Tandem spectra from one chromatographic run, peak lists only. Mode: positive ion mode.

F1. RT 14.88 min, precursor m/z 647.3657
{647.3685 100 | 645.5843 9 | 645.0126 13 | 644.6706 34 | 644.3326 17 | 644.0124 17 | 629.0433 11 | 544.2635 10 | 457.2770 9 | 438.7331 9 | 409.7397 9 | 403.2077 10 | 342.9372 10 | 331.1623 9 | 309.1737 9 | 304.1476 9 | 199.1821 10 | 116.0368 9}

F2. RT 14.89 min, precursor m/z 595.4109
{595.4100 100 | 593.4866 12 | 593.3584 7 | 575.8171 6 | 574.3966 6 | 549.3131 6 | 522.7106 8 | 513.3817 5 | 432.7585 7 | 429.2672 14 | 387.2422 6 | 354.4115 6 | 288.1579 6 | 273.1869 6 | 244.9746 5 | 227.1173 7 | 170.0272 5 | 161.0689 6}

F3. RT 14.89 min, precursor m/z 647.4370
{647.4353 100 | 645.8999 7 | 645.0717 11 | 644.4099 11 | 628.4542 7 | 626.0446 7 | 625.2590 7 | 624.7244 6 | 624.3945 6 | 623.4114 7 | 443.0199 6 | 425.2981 6 | 294.2227 6 | 257.2329 6 | 199.2031 8 | 177.1054 7 | 173.0995 7 | 165.1076 7}

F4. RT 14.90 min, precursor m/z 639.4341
{639.4339 100 | 637.5549 15 | 635.3844 14 | 634.4106 15 | 632.1271 14 | 622.3978 15 | 619.7194 14 | 614.0566 20 | 389.2515 15 | 338.2434 15 | 314.1826 15 | 294.7002 14 | 287.6992 15 | 202.1146 15 | 200.9435 21 | 177.1060 30 | 141.1648 20 | 133.0840 14}

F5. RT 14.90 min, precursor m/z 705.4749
{705.4760 100 | 703.4525 7 | 703.1246 9 | 702.8027 8 | 702.1230 8 | 701.4433 10 | 684.3858 6 | 683.4456 6 | 649.0865 6 | 646.7286 7 | 575.6979 6 | 316.2259 7 | 308.2110 6 | 257.2377 8 | 228.1649 7 | 199.1996 11 | 157.0927 6 | 151.0798 6}

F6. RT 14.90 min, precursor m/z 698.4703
{698.4722 100 | 696.7848 10 | 694.4274 10 | 690.0918 6 | 674.4431 7 | 631.3976 6 | 615.6979 6 | 556.8723 6 | 436.3220 6 | 389.2313 7 | 323.2278 6 | 250.1852 6 | 221.1369 7 | 199.2059 7 | 141.1624 7 | 133.0863 8 | 117.0834 8 | 101.0535 6}

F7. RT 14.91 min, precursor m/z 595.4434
{595.4417 100 | 593.5197 9 | 516.1797 7 | 499.0141 7 | 473.1719 10 | 466.3217 7 | 445.2986 6 | 439.4662 6 | 394.2188 7 | 370.2622 9 | 351.9881 6 | 342.7336 6 | 316.1871 6 | 228.1807 7 | 215.1571 7 | 199.2171 7 | 190.9795 6 | 141.1821 6}

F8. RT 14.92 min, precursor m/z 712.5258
{712.5265 100 | 709.1479 8 | 693.1445 12 | 682.8597 7 | 676.4935 15 | 647.5436 9 | 604.4691 7 | 540.8693 7 | 505.3484 10 | 445.2986 7 | 271.2082 8 | 250.1898 8 | 249.1753 7 | 233.1849 7 | 231.1389 8 | 217.1239 8 | 200.0962 7 | 175.1420 7}

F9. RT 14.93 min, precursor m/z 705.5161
{705.5157 100 | 703.5534 14 | 703.4876 10 | 703.1521 15 | 702.8096 21 | 702.4849 12 | 702.1910 14 | 687.4821 10 | 670.4891 14 | 649.0671 10 | 637.4564 14 | 568.4747 10 | 552.9045 11 | 511.4064 11 | 453.3635 12 | 331.2236 12 | 177.1153 12 | 117.0943 11}

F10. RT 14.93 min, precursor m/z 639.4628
{628.4893 77 | 619.4225 81 | 616.4182 86 | 614.7623 98 | 614.1008 80 | 596.0680 78 | 475.9563 90 | 458.3546 83 | 426.8894 81 | 415.9412 99 | 243.1809 92 | 243.1344 87 | 206.1617 87 | 186.1102 77 | 185.1244 100 | 177.1127 80}

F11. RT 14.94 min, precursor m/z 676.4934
{676.4905 100 | 674.4606 12 | 674.1422 6 | 673.8008 10 | 673.5760 5 | 673.4659 14 | 673.1453 9 | 640.3136 6 | 633.4417 7 | 630.7772 6 | 629.4399 5 | 571.4345 5 | 483.3957 5 | 475.9681 5 | 431.8105 5 | 409.2778 11 | 317.2028 6 | 141.1693 5}

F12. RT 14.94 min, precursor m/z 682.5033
{682.5095 100 | 679.4698 11 | 678.8278 9 | 659.4775 8 | 659.1247 12 | 648.4680 8 | 575.3948 9 | 403.9347 9 | 301.2148 8 | 279.2340 8 | 272.2036 9 | 243.2422 11 | 235.1844 9 | 210.1216 9 | 191.1274 8 | 133.0957 14 | 117.0924 8 | 99.1199 9}

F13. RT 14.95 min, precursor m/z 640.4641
{640.4647 100 | 638.7859 33 | 638.4570 22 | 638.1776 12 | 638.1229 20 | 638.0753 11 | 634.8376 11 | 620.0989 11 | 615.7604 10 | 595.5133 12 | 461.4441 10 | 426.3340 10 | 361.2326 11 | 263.2077 10 | 250.1955 10 | 199.2109 16 | 175.1363 10 | 145.1154 10}

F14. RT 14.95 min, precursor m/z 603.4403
{603.4425 100 | 601.4773 17 | 601.4046 12 | 601.0830 13 | 600.7527 21 | 600.4260 19 | 581.4042 14 | 568.3926 12 | 452.3006 11 | 391.1864 11 | 343.2463 18 | 340.0076 16 | 257.1447 11 | 255.2357 12 | 255.0674 11 | 227.1244 12 | 158.9703 20 | 133.0903 12}

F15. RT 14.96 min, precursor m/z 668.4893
{668.4883 100 | 665.1263 17 | 664.1219 9 | 644.1088 9 | 605.0884 10 | 532.3768 9 | 418.2623 10 | 415.2715 9 | 413.2930 9 | 389.2732 9 | 316.3153 10 | 279.2173 9 | 271.2140 9 | 257.2418 11 | 257.1957 16 | 160.1429 9 | 147.1073 8 | 117.0940 14}

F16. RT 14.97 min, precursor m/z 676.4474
{676.4476 100 | 674.9092 8 | 674.7573 8 | 674.4168 13 | 674.0870 20 | 673.9529 14 | 673.7550 18 | 673.4182 16 | 673.1085 16 | 661.1560 8 | 589.4162 8 | 551.3716 8 | 517.8253 8 | 235.1662 8 | 177.1030 12 | 164.0089 9 | 145.1193 8 | 133.0853 8}

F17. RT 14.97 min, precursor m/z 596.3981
{596.3983 100 | 594.8869 13 | 594.7072 19 | 594.5282 12 | 593.4264 13 | 546.3590 12 | 461.2767 11 | 429.3357 11 | 401.2237 11 | 391.2097 11 | 342.2538 11 | 315.1764 12 | 304.2936 12 | 271.1338 12 | 255.0440 11 | 199.1977 13 | 165.0952 11 | 117.0840 12}

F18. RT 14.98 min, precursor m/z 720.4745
{720.4705 100 | 717.4508 18 | 716.7835 15 | 699.4455 9 | 698.1003 13 | 696.7896 13 | 694.1459 10 | 690.1871 9 | 684.4429 14 | 678.4305 11 | 673.4331 9 | 629.7072 9 | 629.0839 11 | 485.2792 10 | 447.2288 9 | 389.2385 16 | 338.2316 9 | 180.0995 10}

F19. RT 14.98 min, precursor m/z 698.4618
{698.4622 100 | 696.7844 7 | 672.7744 7 | 661.4349 9 | 650.0506 6 | 640.0598 7 | 633.4077 6 | 624.7340 6 | 380.2244 7 | 308.2139 7 | 301.2016 7 | 249.1800 6 | 245.1301 6 | 212.1265 7 | 207.1447 6 | 199.0846 8 | 177.1015 6 | 155.0222 7}

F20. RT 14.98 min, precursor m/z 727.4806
{727.4775 100 | 725.8029 10 | 707.4854 7 | 706.7665 6 | 703.7734 7 | 702.7613 6 | 698.4757 9 | 678.4201 7 | 662.4101 9 | 641.0508 7 | 464.2314 7 | 331.2094 7 | 294.6895 7 | 287.9854 7 | 261.8311 6 | 228.1559 7 | 218.9109 7 | 171.1699 7}

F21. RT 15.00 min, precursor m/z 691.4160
{691.4164 100 | 688.0609 13 | 655.3944 15 | 654.9085 17 | 640.8693 10 | 625.8952 11 | 624.3864 13 | 620.0430 10 | 554.8143 11 | 533.2845 11 | 461.2577 11 | 345.2715 11 | 330.2078 12 | 315.8509 12 | 291.8276 12 | 244.0937 10 | 141.1502 16 | 68.1009 15}

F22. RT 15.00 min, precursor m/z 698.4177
{698.4234 100 | 696.7425 16 | 696.3987 10 | 679.3936 8 | 673.8291 8 | 672.7254 6 | 670.4177 5 | 666.9893 6 | 661.3647 6 | 642.6519 5 | 495.7558 6 | 353.2057 6 | 323.1949 5 | 309.1921 6 | 301.8268 6 | 258.1566 6 | 141.1527 9 | 130.9646 6}

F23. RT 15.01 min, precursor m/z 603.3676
{603.3669 100 | 601.3990 12 | 601.3289 12 | 601.0131 23 | 600.3398 25 | 580.6816 13 | 555.3388 13 | 537.3315 12 | 520.3643 14 | 496.2516 13 | 290.0713 11 | 279.1899 13 | 264.2053 14 | 255.1156 12 | 200.0797 12 | 145.0714 14 | 134.0051 14 | 133.0726 12}

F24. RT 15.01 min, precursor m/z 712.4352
{712.4344 100 | 710.7570 11 | 693.7305 10 | 692.7424 10 | 688.7151 10 | 654.0446 9 | 647.4022 12 | 560.3339 11 | 534.2764 11 | 343.2689 11 | 337.2157 11 | 331.1765 10 | 252.1589 9 | 242.1505 10 | 199.0713 13 | 177.0932 16 | 175.1149 9 | 159.1213 10}

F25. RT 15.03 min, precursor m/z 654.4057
{654.4028 100 | 652.7161 23 | 652.3939 9 | 651.8707 10 | 646.9623 6 | 622.3813 8 | 618.3860 6 | 617.3929 6 | 561.3127 6 | 475.2635 9 | 437.1346 6 | 243.1587 6 | 208.1172 6}

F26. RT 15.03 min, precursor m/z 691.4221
{691.4209 100 | 689.0674 14 | 688.0580 9 | 687.7126 12 | 687.4364 11 | 671.3703 9 | 668.7083 12 | 668.3967 24 | 625.4298 9 | 621.3652 10 | 588.3945 9 | 496.8136 9 | 415.2281 16 | 323.7086 9 | 288.9879 9 | 279.6938 10 | 271.1830 9 | 141.1513 10}

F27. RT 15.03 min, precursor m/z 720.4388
{720.4387 100 | 717.7382 13 | 717.0811 34 | 716.7523 20 | 654.4310 12 | 653.9147 15 | 653.4075 25 | 643.3575 15 | 447.2050 14 | 374.1880 13 | 316.1996 12 | 286.1901 16 | 257.1790 12 | 177.0946 15 | 175.0821 12 | 165.0822 12 | 141.1573 14 | 99.0710 12}

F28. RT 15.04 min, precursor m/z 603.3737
{603.3710 100 | 601.8357 8 | 601.4186 13 | 601.0074 8 | 600.8706 8 | 600.6741 8 | 600.0336 7 | 599.6977 7 | 545.3178 8 | 510.0637 7 | 450.1463 7 | 433.7168 7 | 411.9013 7 | 400.2218 7 | 389.2121 7 | 257.1649 8 | 227.1494 7 | 213.0902 7}

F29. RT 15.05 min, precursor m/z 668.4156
{668.4186 100 | 666.7334 10 | 666.5474 7 | 663.1084 8 | 649.3739 8 | 644.3837 8 | 632.3951 7 | 610.6885 8 | 603.8749 8 | 597.8333 7 | 525.0345 7 | 503.7927 8 | 332.1877 8 | 323.1964 8 | 322.6781 7 | 240.1107 8 | 235.1551 7 | 159.0886 7}

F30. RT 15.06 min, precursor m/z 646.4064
{646.4105 100 | 644.7143 26 | 644.3741 20 | 644.0418 31 | 643.7206 34 | 643.3815 12 | 643.0526 9 | 624.3707 14 | 611.8807 9 | 585.3215 11 | 545.8137 10 | 389.2265 11 | 373.1933 10 | 294.1829 15 | 250.1703 9 | 199.1951 9 | 161.1031 9 | 139.1593 9}

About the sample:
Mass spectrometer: maXis
Method: aqueous extract, maXis
Run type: blank
Study: Human dataset
